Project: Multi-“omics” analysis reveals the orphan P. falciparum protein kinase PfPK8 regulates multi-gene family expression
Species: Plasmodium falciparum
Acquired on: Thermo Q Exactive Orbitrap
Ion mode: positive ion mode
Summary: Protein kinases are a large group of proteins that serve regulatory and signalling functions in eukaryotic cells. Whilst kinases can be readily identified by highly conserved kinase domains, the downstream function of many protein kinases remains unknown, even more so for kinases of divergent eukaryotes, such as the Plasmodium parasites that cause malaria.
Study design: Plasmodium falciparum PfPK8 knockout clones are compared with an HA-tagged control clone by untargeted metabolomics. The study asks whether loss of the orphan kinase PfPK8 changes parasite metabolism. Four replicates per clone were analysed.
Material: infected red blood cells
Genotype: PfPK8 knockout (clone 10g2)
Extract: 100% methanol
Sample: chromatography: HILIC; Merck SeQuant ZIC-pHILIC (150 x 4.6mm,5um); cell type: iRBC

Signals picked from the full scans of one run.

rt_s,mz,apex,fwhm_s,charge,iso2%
295,284.295,3.0e6,63,-,-
296,790.624,1.2e7,155,-,-
296,283.282,1.5e6,56,-,-
296,586.540,1.4e6,75,-,-
299,282.279,7.0e6,72,-,-
299,760.730,3.2e6,22,-,-
299,256.263,2.6e6,75,-,-
299,313.273,4.0e6,70,-,-
299,414.234,1.8e6,13,-,-
303,376.342,2.1e7,57,-,-
303,331.284,1.5e7,63,-,-
303,339.345,9.2e6,64,-,-
303,349.314,4.5e6,54,-,-
303,636.555,4.0e6,69,-,-
303,610.540,3.9e6,47,1,-
303,791.629,3.3e6,161,-,-
303,639.574,3.1e6,73,-,-
303,87.400,2.7e6,33,-,-
303,341.305,2.6e6,71,-,-
304,758.222,1.7e6,11,-,-
305,87.624,4.2e6,85,-,-
305,641.590,2.1e6,104,1,-
305,145.097,1.5e6,54,-,-
305,118.086,1.5e6,67,-,-
306,788.615,7.6e7,149,-,-
306,348.311,1.9e7,67,-,-
306,359.315,1.1e7,61,1,-
306,212.095,6.2e6,108,1,-
306,377.345,5.1e6,57,-,-
306,760.439,3.1e6,17,1,-
306,634.539,2.9e6,67,-,-
306,87.735,2.0e6,92,-,-
306,128.070,1.6e6,47,-,-
306,760.769,1.5e6,7,-,-
313,760.468,1.4e6,12,-,-
314,612.556,9.4e6,79,1,14
315,638.571,6.6e6,80,-,-
315,640.586,5.6e6,106,-,-
315,332.287,3.1e6,65,-,-
315,355.368,2.9e6,30,1,-
315,637.559,1.8e6,48,-,-
328,87.400,2.5e6,45,-,-
328,343.197,2.3e6,23,-,-
387,417.198,2.2e6,45,-,-
394,898.785,1.7e6,74,-,-
397,874.784,2.5e6,73,-,-
397,872.770,1.9e6,74,-,-
415,87.624,1.5e6,25,-,-
415,900.799,1.5e6,76,1,-
416,876.800,2.1e6,102,-,-
416,848.769,1.5e6,93,-,-
428,882.606,1.4e6,81,1,-
433,790.557,2.7e6,71,1,-
456,815.698,1.4e7,43,1,14
457,813.684,1.7e7,34,1,-
457,787.668,5.4e6,29,1,11
457,811.668,2.9e6,30,1,-
458,401.264,3.0e6,66,1,-
459,785.653,1.6e6,22,1,-
462,731.606,3.9e6,13,1,-
462,215.175,3.0e6,16,1,-
462,729.590,1.4e6,11,1,-
463,703.574,3.5e7,9,1,14
463,701.559,2.7e6,8,1,-
463,689.559,2.6e6,8,1,16
463,122.096,1.8e6,14,-,-
465,243.170,5.9e6,8,1,-
465,441.343,4.9e6,6,1,-
465,216.159,3.7e6,6,1,-
465,675.543,3.0e6,7,1,-
465,230.248,1.5e6,7,1,-
466,387.249,7.2e7,6,1,4
466,329.243,2.0e6,6,-,-
466,300.290,1.6e6,7,1,-
467,298.347,4.3e6,6,1,-
467,524.371,4.0e6,7,1,44
467,613.416,3.0e6,6,1,-
467,454.293,2.9e6,5,-,-
467,522.355,2.6e6,6,1,-
467,442.324,2.4e6,5,1,-
467,355.063,2.2e6,6,-,-
467,601.336,1.8e6,6,-,-
467,480.308,1.7e6,5,-,-
467,480.345,1.6e6,7,1,-
468,453.343,3.2e8,6,1,4
468,679.511,2.8e8,6,1,10
468,470.370,5.7e7,6,1,4
468,227.175,4.1e7,6,1,-
468,696.538,3.0e7,5,1,11
468,496.340,4.8e6,6,1,-
468,469.338,4.2e6,6,-,-
468,247.166,4.1e6,6,1,-
468,905.679,2.7e6,4,1,-
468,598.415,2.4e6,6,1,-
468,466.328,2.2e6,6,-,-
468,597.434,1.8e6,5,-,-
468,151.096,1.8e6,5,-,-
468,701.493,1.7e6,4,-,-
468,482.323,1.4e6,5,1,-
468,451.328,1.4e6,5,1,-
468,453.845,1.5e7,6,1,-
468,476.250,1.4e7,6,1,5
468,530.282,1.2e7,7,1,4
468,371.265,7.3e6,6,1,-
468,242.284,5.0e6,6,1,-
468,231.170,3.0e6,6,-,-
468,372.249,2.8e6,6,-,-
468,485.332,2.3e6,6,1,-
468,412.795,2.2e6,6,-,-
468,412.304,1.6e6,5,-,-
468,229.155,1.5e6,7,-,-
469,332.331,1.7e7,7,1,3
469,298.097,7.9e6,5,-,-
469,123.055,6.1e6,5,1,-
469,304.300,4.6e6,24,-,-
469,302.305,3.2e6,6,1,-
469,348.257,2.2e6,7,2,-
470,340.259,1.7e8,6,2,-
470,276.728,3.4e6,7,2,-
470,520.240,2.1e6,5,1,-
470,299.220,1.8e6,6,-,-
470,331.254,1.8e6,6,2,-
470,298.310,1.6e6,6,-,-
470,356.254,1.5e6,6,2,-
471,734.569,1.6e6,32,-,-
492,170.081,7.4e6,11,1,-
501,417.198,2.7e6,72,1,-
509,302.150,3.0e6,38,-,-
523,215.139,1.6e6,41,1,-
523,277.062,1.5e6,39,-,-
530,261.088,2.6e6,54,-,-
530,239.138,1.8e6,11,-,-
536,499.186,2.6e6,51,-,-
545,239.131,5.6e6,13,1,-
545,239.072,2.6e6,10,-,-
549,615.403,6.4e6,15,-,-
550,222.116,2.3e7,13,1,4
550,698.313,2.3e6,13,1,21
551,460.214,1.2e7,14,1,11
551,616.406,2.5e6,15,1,5
554,239.138,4.7e6,9,1,-
555,239.079,6.9e6,4,1,3
559,239.085,5.4e6,4,-,-
561,145.097,1.4e6,92,-,-
562,239.079,9.2e6,8,-,-
562,477.131,1.9e6,10,-,-
563,239.126,6.0e6,7,-,-
569,239.130,9.0e6,14,1,-
569,477.276,2.4e6,15,1,-
575,239.202,1.6e6,9,-,-
576,239.151,2.0e6,11,-,-
577,239.073,5.9e6,11,1,-
577,477.262,1.9e6,14,-,-
578,239.065,2.8e6,47,-,-
580,343.198,1.7e6,27,-,-
581,239.079,9.7e6,6,1,3
582,239.138,4.3e6,6,-,-
584,477.147,2.1e6,8,-,-
588,239.132,8.7e6,12,1,3
588,239.085,8.1e6,7,-,-
590,373.233,3.5e6,61,-,-
590,477.278,2.0e6,12,-,-
590,239.008,1.8e6,35,-,-
591,239.072,4.1e6,15,-,-
594,975.384,2.0e6,80,-,-
595,477.132,2.6e6,14,1,-
597,239.152,1.4e6,19,-,-
598,239.126,6.1e6,10,-,-
600,130.050,4.2e6,24,-,-
600,239.059,1.5e6,7,-,-
602,655.296,3.8e6,21,-,-
602,270.315,3.4e6,66,-,-
602,477.296,1.5e6,4,-,-
603,239.079,1.2e7,7,1,-
603,417.198,8.7e6,21,1,-
603,239.138,6.9e6,5,-,-
608,239.095,1.1e7,18,-,-
608,239.131,9.5e6,6,-,-
608,239.072,5.9e6,3,-,-
609,137.046,7.7e7,10,1,-
609,375.144,6.1e6,10,1,-
609,508.414,1.8e6,48,-,-
609,273.084,1.5e6,8,-,-
611,239.079,1.0e7,8,-,-
614,166.086,1.2e7,16,-,-
614,404.185,1.1e7,17,1,7
617,120.081,1.8e6,17,-,-
621,239.138,5.7e6,4,-,-
622,239.072,9.7e6,14,-,-
622,477.262,2.8e6,4,-,-
622,118.086,2.1e6,178,-,-
624,239.015,1.4e6,7,-,-
625,239.202,2.4e6,15,-,-
625,239.084,8.9e6,4,-,-
625,477.148,3.7e6,16,-,-
627,1191.500,2.1e6,21,-,-
627,239.058,1.9e6,15,-,-
627,1072.450,1.7e6,20,2,-
628,717.302,1.0e7,23,-,-
629,239.105,1.1e9,69,-,-
629,241.101,4.7e7,29,1,-
629,953.402,1.3e7,22,1,-
629,480.204,8.9e6,23,1,-
629,477.132,6.4e6,5,1,-
629,477.262,4.6e6,4,-,-
629,477.318,1.8e6,10,-,-
630,99.092,2.1e6,25,-,-
631,953.903,3.9e6,16,1,-
632,477.204,4.7e8,23,1,11
632,715.303,5.0e7,23,1,-
632,834.353,3.1e6,22,2,-
632,718.304,2.8e6,19,1,-
633,240.109,9.8e7,38,1,1
633,239.073,9.2e6,6,-,-
633,239.065,3.5e6,9,-,-
633,239.152,1.6e6,8,-,-
634,955.402,4.1e6,18,-,-
634,835.353,2.4e6,20,1,-
634,239.003,2.1e6,8,-,-
636,239.131,1.7e7,9,1,-
637,239.085,1.1e7,4,-,-
639,477.131,2.7e6,6,-,-
639,477.262,2.3e6,5,-,-
639,450.194,2.0e6,68,-,-
639,342.169,1.6e6,21,-,-
639,425.207,1.5e6,25,-,-
640,737.284,2.6e6,18,1,-
640,239.059,1.4e6,7,-,-
643,145.097,1.5e6,256,-,-
645,499.187,2.7e6,12,1,9
646,370.200,2.2e7,10,1,5
646,86.096,1.5e6,6,-,-
648,261.088,3.1e6,12,1,5
648,277.062,1.9e6,11,-,-
650,132.102,6.1e7,13,1,-
650,86.096,2.4e6,9,1,-
652,269.088,2.9e6,12,1,-
652,137.046,2.5e6,12,1,-
652,318.166,2.4e6,16,1,-
654,385.191,1.9e6,17,-,-
656,440.250,6.4e6,20,1,4
657,384.187,1.0e7,17,-,-
658,86.096,1.4e6,6,-,-
676,86.096,2.9e6,12,-,-
677,132.102,5.6e7,12,1,-
678,86.097,2.6e6,7,1,-
684,187.108,4.2e7,18,1,1
689,217.118,2.5e7,18,1,-
690,212.095,1.6e7,245,-,-
690,230.248,2.3e6,57,1,-
692,133.032,2.9e6,12,1,4
693,150.058,2.7e7,12,1,5
693,128.071,1.4e6,254,-,-
695,188.071,3.7e6,16,1,-
696,205.097,1.1e7,16,1,-
712,213.098,8.3e6,21,-,-
712,244.093,2.8e6,13,1,-
715,227.114,3.7e6,14,1,-
723,253.129,2.2e6,15,1,2
728,149.023,1.4e6,224,-,-
735,152.057,9.0e6,14,1,-
741,130.086,4.8e7,13,1,-
742,247.058,2.2e6,15,1,-
746,255.101,4.3e6,14,1,3
748,118.086,4.8e7,12,1,-
754,332.075,2.2e6,13,1,-
756,713.067,3.1e6,23,-,-
758,711.070,2.5e6,23,-,-
758,715.064,2.3e6,27,-,-
759,717.061,1.4e6,25,1,43
764,116.071,9.2e7,14,1,-
767,116.061,1.5e6,12,-,-
770,327.130,1.5e7,12,1,2
771,378.151,1.5e6,11,1,-
771,183.085,3.2e6,15,1,-
776,182.081,2.9e7,15,-,-
776,165.055,2.9e6,15,1,-
776,204.063,2.0e6,14,1,-
776,136.076,1.8e6,15,-,-
776,363.155,1.7e6,10,-,-
787,230.113,1.7e7,15,1,1
801,166.054,2.4e6,12,1,5
802,233.113,1.7e6,15,1,-
808,213.098,3.3e6,17,1,-
813,695.133,2.3e6,11,1,5
813,370.052,2.0e6,17,1,-
813,247.092,1.4e6,12,1,-
814,348.070,4.4e7,13,1,2
815,385.129,2.0e7,13,1,5
818,489.266,1.6e6,13,1,6
820,277.103,2.7e6,13,1,-
826,246.181,5.7e6,14,1,-
834,251.069,3.9e6,11,1,4
837,263.087,5.7e6,12,1,2
837,170.058,1.7e6,11,-,-
838,332.562,5.9e7,13,2,-
838,123.055,2.3e6,14,1,-
838,244.202,1.6e6,116,1,-
839,542.068,5.3e6,13,1,5
839,239.106,2.0e6,4,-,-
840,664.116,5.3e7,14,1,6
842,308.053,3.3e6,14,1,-
842,308.138,1.9e6,14,-,-
845,308.091,2.5e8,15,1,4
845,971.200,3.5e6,15,1,15
845,490.250,1.9e6,15,1,-
847,308.077,4.0e6,14,-,-
848,615.174,8.8e6,13,1,17
849,345.079,1.5e6,12,1,-
850,360.224,3.6e6,13,1,-
850,461.271,6.9e6,13,1,-
854,473.119,1.1e7,12,1,3
854,384.115,2.4e6,11,1,-
854,112.050,2.1e6,16,-,-
854,237.063,1.7e6,15,-,-
854,199.101,1.7e6,16,1,-
854,362.076,1.5e6,14,1,-
855,344.065,3.8e6,15,-,-
855,203.052,2.7e6,10,1,-
855,330.073,2.1e6,26,1,-
859,198.097,2.9e7,16,-,-
859,180.087,4.4e6,16,-,-
860,132.065,5.6e7,9,1,1
861,120.065,2.1e7,13,1,-
862,258.110,5.7e7,13,1,1
862,316.150,2.1e6,12,1,-
867,102.055,3.2e6,16,1,-
867,148.045,1.6e6,9,1,-
867,148.048,3.7e6,9,1,-
867,170.042,2.8e6,16,1,-
867,148.076,2.0e6,16,-,-
869,148.060,1.6e8,15,1,1
869,130.050,1.6e7,14,1,-
869,295.113,2.4e6,10,1,-
870,425.044,2.0e6,13,-,-
870,306.129,1.9e6,10,1,-
872,132.077,1.0e7,11,1,-
872,249.108,9.3e6,12,1,2
872,302.135,3.0e6,20,-,-
875,375.223,1.8e6,11,1,-
878,203.052,2.9e6,10,1,-
880,90.055,5.1e6,9,1,-
880,270.118,2.1e6,10,1,-
880,195.080,1.5e6,10,1,-
881,156.077,5.8e7,11,1,-
881,231.097,3.3e6,19,1,-
881,430.229,1.9e6,11,1,-
881,110.071,1.6e6,11,-,-
882,306.058,1.8e6,7,1,-
883,134.045,1.9e7,10,1,-
884,215.618,3.5e6,13,2,-
885,262.050,1.5e6,14,-,-
887,206.055,1.6e6,18,-,-
888,98.984,1.4e6,15,-,-
889,184.073,8.1e8,15,-,-
889,124.999,1.8e6,16,-,-
890,550.205,2.0e6,8,-,-
891,367.139,8.3e7,10,1,3
891,245.113,1.5e7,16,1,-
891,428.179,1.5e7,11,1,4
891,184.060,9.6e6,10,-,-
891,325.043,3.7e6,11,1,-
891,184.008,2.1e6,11,-,-
892,185.077,4.3e7,15,1,-
892,508.109,2.1e6,13,1,-
893,184.056,1.6e7,12,-,-
893,367.091,1.5e6,5,-,-
894,184.091,1.5e7,8,1,-
894,184.052,1.1e7,7,-,-
894,184.137,2.2e6,13,-,-
895,184.067,1.2e7,15,-,-
895,184.095,8.1e6,13,-,-
898,263.053,2.8e6,11,1,-
898,276.728,2.2e6,145,-,-
899,147.076,3.1e8,12,-,-
899,130.050,8.2e7,12,1,1
899,293.145,1.5e6,9,1,-
899,397.150,2.2e6,8,1,-
900,147.089,7.0e6,5,1,-
900,147.066,3.6e6,9,1,-
900,130.059,1.8e6,5,-,-
900,101.071,1.7e6,12,-,-
902,148.079,1.7e7,12,1,-
902,147.064,5.7e6,9,1,-
902,148.073,2.5e6,11,-,-
902,130.038,1.6e6,6,-,-
902,214.084,2.5e7,13,1,1
902,147.092,2.7e6,14,-,-
903,404.214,1.9e6,12,-,-
905,336.048,4.5e6,11,1,-
906,414.163,3.7e6,13,-,-
906,431.072,2.8e6,13,1,-
906,296.029,1.6e6,13,-,-
908,191.066,2.3e6,12,-,-
908,335.064,1.8e6,12,1,-
910,489.114,7.4e6,12,1,4
911,231.097,1.0e8,10,1,1
911,133.061,2.7e7,11,1,-
911,349.054,2.6e6,13,1,-
912,245.061,4.9e6,10,2,-
